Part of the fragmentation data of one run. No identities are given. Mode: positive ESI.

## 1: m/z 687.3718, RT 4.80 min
strong (>30%): 627.3191 645.3269 646.3060
weak (<5%): 184.0696 644.2986 645.2866 687.3769

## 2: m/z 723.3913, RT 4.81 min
strong (>30%): 100.1132 101.1149 184.0727 622.3090 624.3332
medium (5-30%): 83.0877 102.1294 103.0881 510.1820 619.3906 621.2845 621.3114 621.3317 622.3481 627.2994

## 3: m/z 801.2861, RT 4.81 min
strong (>30%): 643.2882 801.2797
medium (5-30%): 659.2602 783.5563
weak (<5%): 181.1702 184.0711 184.0876 520.4940 621.3261 622.3261 741.2825 782.5744 783.5898

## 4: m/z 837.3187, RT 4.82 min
strong (>30%): 643.2876 837.3215
medium (5-30%): 217.0171
weak (<5%): 184.0735 217.1033 622.3242 719.2758 719.3120 777.2338

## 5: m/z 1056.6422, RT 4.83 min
strong (>30%): 621.3068 638.3320
medium (5-30%): 565.2511 1056.6431
weak (<5%): 419.3191 509.1785 619.3611

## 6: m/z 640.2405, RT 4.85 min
strong (>30%): 623.3147
medium (5-30%): 454.1263 455.1286 510.1884 511.1910 566.2506 567.2529 622.3138
weak (<5%): 223.0519 224.0550 225.0589 271.2046 272.2082 273.2128 279.1145 280.1181 281.1204 335.1757 336.1804 337.1831 398.0609 453.1207 509.1823 621.3210

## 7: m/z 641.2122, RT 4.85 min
strong (>30%): 624.3191
medium (5-30%): 511.1906 512.1913 567.2528 568.2532 623.3137
weak (<5%): 223.0533 224.0547 225.0581 272.2112 273.2114 279.1169 280.1180 281.1194 336.1803 337.1832 338.1837 454.1263 455.1245 456.1279 510.1866 622.3179

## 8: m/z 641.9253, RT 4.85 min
strong (>30%): 624.3179 625.3209
medium (5-30%): 337.1855 456.1285 511.1949 512.1937 513.2058 568.2552 569.2569
weak (<5%): 223.0535 224.0543 225.0545 226.0574 273.2149 279.1073 280.1220 281.1167 336.1798 400.0691 455.1340 510.1977 512.2255 513.1859 567.2515 600.4362 622.3344 623.2979 623.3386

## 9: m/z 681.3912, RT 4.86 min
strong (>30%): 621.3099
medium (5-30%): 59.0629 509.1843 565.2476
weak (<5%): 223.0522 271.2064 279.1133 335.1769 453.1232 622.3148

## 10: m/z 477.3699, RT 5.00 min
strong (>30%): 59.0631 477.3680
medium (5-30%): 335.1715 417.1578
weak (<5%): 147.1140 195.0357 215.1429 223.0535 239.1325 271.2075 279.1170 305.0382 361.1034 417.0580 445.3682 459.4147 460.2918

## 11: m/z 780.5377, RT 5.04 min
strong (>30%): 682.5552 780.5426
medium (5-30%): 184.0724 264.2663 520.5115 700.5617 720.2801
weak (<5%): 222.0944 252.2718 341.1283 490.4914 502.5060 504.4983 504.5209 597.4744 606.4078 621.4407 621.4807 639.5005 639.5206 650.4266 650.4565 700.5958 719.2906 721.4450 738.2898 762.4870 762.5254

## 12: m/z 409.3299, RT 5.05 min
strong (>30%): 409.3300
medium (5-30%): 57.0714 71.0889 85.1052 135.0799 137.0613 149.0240 150.0290 151.0769 163.0779 165.0919 177.0926 179.1108 191.1032 193.1207 215.1387 233.1552 261.1830 265.1796 279.2001 280.1579 293.2148 303.2367 373.3152 391.3066 392.3300
weak (<5%): 181.0874 251.1691

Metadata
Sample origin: Homo sapiens
This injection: treatment: electroconvulsive therapy; time: baseline before first ECT; clinical group: treatment-resistant depression; material: blood plasma; method: QTOF positive mode
Project: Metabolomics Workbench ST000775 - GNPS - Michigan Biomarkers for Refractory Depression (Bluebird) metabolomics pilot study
